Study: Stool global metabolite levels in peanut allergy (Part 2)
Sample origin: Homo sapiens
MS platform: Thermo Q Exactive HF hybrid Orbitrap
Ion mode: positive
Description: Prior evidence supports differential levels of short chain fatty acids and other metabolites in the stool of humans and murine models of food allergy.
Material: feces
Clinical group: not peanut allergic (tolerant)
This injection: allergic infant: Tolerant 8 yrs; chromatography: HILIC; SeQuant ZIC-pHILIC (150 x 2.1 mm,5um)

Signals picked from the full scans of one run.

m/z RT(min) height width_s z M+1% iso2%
278.175 3.27 7.8e5 15 1 16 -
696.437 3.27 7.6e5 20 1 30 -
520.333 3.30 9.9e6 13 1 14 3
604.355 3.30 3.2e6 15 1 21 -
648.381 3.30 2.9e6 18 1 25 -
608.386 3.30 2.5e6 9 1 26 6
496.305 3.30 1.4e6 22 2 46 -
422.312 3.30 1.4e6 13 1 16 -
229.191 3.30 1.3e6 9 1 13 -
629.384 3.30 1.1e6 22 - - -
314.160 3.30 8.9e5 11 - - -
605.355 3.30 7.7e5 18 - - -
476.307 3.33 1.7e7 11 1 13 2
303.170 3.33 4.4e6 13 1 13 -
560.329 3.33 3.7e6 13 1 20 -
518.317 3.33 2.1e6 24 2 44 -
598.367 3.33 2.1e6 15 1 21 -
474.291 3.33 9.1e5 19 2 43 -
410.327 3.36 3.3e7 15 1 16 1
432.280 3.36 2.3e7 9 1 9 1
357.279 3.36 1.1e7 11 1 16 2
597.363 3.36 7.4e6 13 1 24 6
785.593 3.36 5.0e6 11 1 42 13
516.302 3.36 3.1e6 13 1 21 -
518.319 3.36 1.5e6 19 2 60 -
221.074 3.36 1.1e6 15 - - -
397.211 3.36 9.9e5 11 1 27 -
263.128 3.36 9.8e5 11 - - -
802.620 3.36 8.2e5 13 1 53 -
468.369 3.36 8.2e5 17 1 30 -
595.349 3.39 9.4e7 13 1 25 -
307.201 3.39 2.5e7 10 1 11 -
215.176 3.39 4.5e6 11 1 8 -
375.289 3.39 9.2e5 15 1 27 -
593.334 3.42 1.5e8 12 1 34 -
388.254 3.42 1.7e7 12 1 9 -
472.276 3.42 1.9e6 13 1 25 -
540.831 3.42 1.2e6 24 - - -
305.186 3.46 1.1e8 10 1 17 -
591.318 3.46 8.1e7 10 1 26 -
344.228 3.46 7.4e6 10 1 8 -
312.144 3.46 1.4e6 12 1 15 -
609.365 3.46 1.2e6 10 - - -
245.186 3.46 9.1e5 12 - - -
428.248 3.46 7.3e5 14 1 33 -
180.102 3.49 2.6e7 10 1 8 -
201.160 3.49 7.4e6 10 1 5 -
300.202 3.52 5.2e6 8 - - -
184.061 3.56 1.3e7 15 1 4 -
319.165 3.56 3.9e6 10 1 11 -
256.176 3.56 3.4e6 10 1 5 5
609.330 3.56 1.5e6 10 1 31 -
321.181 3.56 1.0e6 8 - - -
239.149 3.56 9.8e5 8 - - -
607.315 3.56 8.9e5 10 1 33 -
187.144 3.59 7.8e6 16 1 6 -
231.171 3.59 1.9e6 12 - - -
325.176 3.62 4.1e6 14 1 9 -
307.166 3.62 1.6e6 11 1 11 -
196.145 3.62 1.6e6 14 1 8 -
211.133 3.62 9.5e5 24 - - -
229.144 3.62 9.1e5 21 - - -
186.113 3.68 7.5e5 33 - - -
184.097 3.71 1.8e6 50 - - -
185.129 3.71 1.6e6 17 1 5 -
144.102 3.71 7.3e5 18 - - -
134.060 3.74 8.8e5 12 - - -
144.048 3.76 1.2e7 15 1 3 2
195.123 3.76 4.8e6 20 1 3 -
212.150 3.76 2.3e6 19 1 3 11
188.128 3.79 9.7e5 35 - - -
114.092 3.80 7.8e6 18 1 2 -
182.129 3.84 7.3e6 23 1 5 -
145.097 3.84 1.2e6 15 - - -
143.118 3.84 7.1e5 16 - - -
235.108 3.86 2.5e6 18 1 6 -
208.097 3.86 9.0e5 45 - - -
323.160 3.88 4.9e6 70 1 6 -
170.075 3.88 2.3e6 16 1 3 2
132.102 3.88 7.1e5 18 - - -
183.113 3.91 2.0e6 25 1 6 -
288.108 3.98 3.9e6 16 1 4 -
271.081 3.99 5.4e6 24 1 4 -
226.108 3.99 3.7e6 55 1 6 -
104.071 4.06 1.0e6 21 - - -
100.076 4.13 5.2e7 19 1 6 -
156.102 4.13 1.2e6 35 1 7 -
151.097 4.19 3.4e6 22 1 3 -
168.123 4.19 3.1e6 22 - - -
190.017 4.21 2.3e6 13 1 3 -
168.113 4.24 1.2e7 27 - - -
181.072 4.28 8.9e5 15 - - -
169.117 4.30 7.0e5 22 - - -
287.114 4.32 2.3e6 22 1 8 -
96.045 4.36 1.6e6 14 - - -
118.087 4.40 4.5e6 22 1 2 -
169.097 4.40 1.0e6 25 1 7 -
181.097 4.40 9.4e5 25 - - -
325.176 4.47 8.7e5 13 - - -
131.082 4.51 7.9e6 18 1 2 -
89.072 4.53 3.8e6 18 - - -
88.076 4.53 7.3e5 18 - - -
144.982 4.69 1.3e6 25 - - -
155.082 4.69 9.3e5 21 - - -
123.056 4.71 6.1e6 16 1 2 -
214.108 4.71 7.7e5 44 - - -
212.095 4.73 4.3e6 84 - - -
308.149 4.73 7.1e5 19 1 15 13
171.077 4.75 8.1e5 28 - - -
258.145 4.81 9.6e5 11 - - -
182.081 4.86 6.1e6 30 - - -
154.098 4.88 2.4e7 25 1 6 -
160.097 4.88 1.1e7 27 - - -
162.059 4.92 7.2e5 29 - - -
174.113 4.94 6.4e6 83 1 5 -
200.092 4.94 2.8e6 47 - - -
258.145 4.94 2.2e6 22 1 6 -
172.097 4.94 1.7e6 41 - - -
213.124 4.94 7.1e5 39 - - -
269.175 4.99 7.3e5 27 1 12 -
153.066 5.01 4.4e6 20 - - -
69.046 5.01 2.3e6 15 - - -
273.097 5.01 1.1e6 20 1 8 -
104.071 5.01 9.2e5 25 - - -
232.155 5.06 9.9e5 53 - - -
126.055 5.08 1.1e6 13 - - -
212.095 5.10 4.1e6 37 - - -
203.139 5.10 2.7e6 49 1 5 -
246.170 5.10 1.5e6 31 - - -
188.038 5.10 9.5e5 27 - - -
225.124 5.10 8.6e5 40 - - -
227.103 5.10 7.4e5 27 - - -
142.098 5.12 2.7e6 19 1 4 -
227.150 5.12 1.5e6 25 1 7 -
211.133 5.12 1.4e6 41 - - -
193.123 5.12 1.0e6 45 1 9 -
199.108 5.19 3.4e6 27 - - -
192.069 5.19 1.0e6 8 - - -
116.071 5.21 3.0e6 18 1 2 -
151.062 5.30 1.1e6 17 - - -
230.103 5.33 5.2e6 22 1 4 -
184.097 5.33 9.7e5 66 1 9 -
186.076 5.35 6.9e6 31 - - -
142.086 5.44 5.5e6 31 1 4 -
472.246 5.44 1.2e6 17 1 22 -
196.097 5.44 9.7e5 40 - - -
233.150 5.44 7.5e5 34 1 12 -
130.087 5.47 1.5e6 20 - - -
216.123 5.47 1.3e6 31 - - -
472.243 5.47 1.2e6 20 1 23 -
148.097 5.49 9.5e6 21 1 3 -
226.119 5.49 1.7e6 28 1 9 -
124.040 5.52 3.6e7 22 1 3 -
192.066 5.54 8.3e7 25 1 10 -
146.060 5.54 1.4e7 24 1 5 -
158.081 5.54 9.0e6 27 1 5 -
242.113 5.54 1.1e6 25 - - -
240.087 5.57 6.7e6 18 1 5 -
214.048 5.57 4.1e6 19 1 4 -
168.066 5.57 4.0e6 18 1 5 -
174.055 5.57 2.5e6 20 - - -
204.123 5.57 1.2e6 30 1 9 -
186.124 5.60 6.9e6 22 - - -
190.144 5.60 5.0e6 26 1 5 -
224.092 5.60 7.6e5 43 1 12 -
113.071 5.62 1.8e6 15 - - -
242.114 5.64 7.9e5 13 - - -
133.097 5.68 1.6e7 19 1 2 -
128.082 5.68 1.2e6 16 - - -
222.134 5.70 7.2e5 22 - - -
169.061 5.77 8.4e6 19 1 4 -
244.118 5.77 5.6e6 17 1 4 -
152.034 5.77 2.6e6 16 1 4 -
186.113 5.77 8.3e5 34 - - -
210.113 5.77 7.3e5 32 - - -
88.076 5.79 1.3e6 22 - - -
218.103 5.86 2.1e6 18 - - -
178.090 5.86 8.8e5 21 - - -
264.090 5.88 5.8e6 17 1 4 2
155.082 5.91 1.0e7 30 1 4 -
170.081 5.91 8.4e6 28 1 4 -
178.108 5.91 7.6e6 45 1 4 -
116.071 5.91 1.8e6 17 - - -
134.081 5.99 4.9e6 18 1 2 -
167.057 5.99 1.4e6 15 - - -
188.092 6.02 2.1e7 30 1 5 5
154.050 6.02 1.4e7 27 1 4 -
178.053 6.02 5.6e6 26 - - -
189.124 6.02 3.6e6 39 1 5 -
268.104 6.02 2.1e6 14 - - -
128.071 6.02 1.1e6 26 - - -
228.087 6.02 9.1e5 22 - - -
200.092 6.13 1.0e7 30 1 4 -
212.095 6.13 5.2e6 29 - - -
203.103 6.13 4.7e6 25 - - -
160.097 6.15 1.5e7 31 1 5 -
187.083 6.15 1.4e7 17 1 3 -
100.076 6.15 8.2e6 27 - - -
190.108 6.15 4.0e6 52 1 4 -
202.108 6.15 1.6e6 36 - - -
